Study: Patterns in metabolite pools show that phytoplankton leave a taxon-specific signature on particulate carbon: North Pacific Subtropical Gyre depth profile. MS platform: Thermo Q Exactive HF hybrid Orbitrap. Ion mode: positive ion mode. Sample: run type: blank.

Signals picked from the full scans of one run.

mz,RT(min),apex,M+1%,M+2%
131.035,6.83,6.1e4,-,-
641.279,6.84,6.2e4,-,-
564.716,6.84,4.6e4,-,-
556.229,6.85,1.5e5,52,-
638.339,6.85,8.3e4,-,-
667.374,6.85,5.0e4,-,-
664.355,6.85,6.8e4,34,-
832.367,6.85,6.5e4,-,-
636.324,6.85,5.0e4,-,-
305.139,6.86,7.1e4,-,-
831.363,6.87,1.4e5,-,-
666.371,6.87,1.2e5,-,-
156.991,6.88,1.5e5,-,-
826.408,6.88,1.0e5,-,-
424.168,6.88,8.0e4,-,-
627.263,6.88,5.5e4,46,-
634.250,6.88,4.9e4,-,-
791.370,6.88,7.4e4,-,-
302.212,6.89,3.5e5,-,-
809.381,6.89,1.1e5,45,-
133.084,6.89,5.9e4,-,-
606.225,6.89,5.0e4,-,-
111.021,6.90,3.5e5,-,-
141.047,6.90,1.3e5,-,-
134.090,6.90,7.1e4,-,-
301.179,6.90,6.3e4,-,-
510.205,6.91,6.3e4,-,-
598.741,6.91,5.6e4,47,-
136.062,6.93,2.2e5,-,-
141.047,6.93,1.4e5,-,-
261.110,6.94,6.5e4,-,-
598.239,6.95,8.2e4,-,-
156.991,6.95,1.5e5,-,-
410.218,6.95,6.5e4,-,-
393.191,6.96,7.3e4,36,-
882.470,6.98,4.8e4,-,-
533.728,6.98,4.6e4,-,-
803.369,6.98,8.2e4,40,-
657.271,6.98,6.1e4,54,-
136.062,6.99,1.9e5,-,-
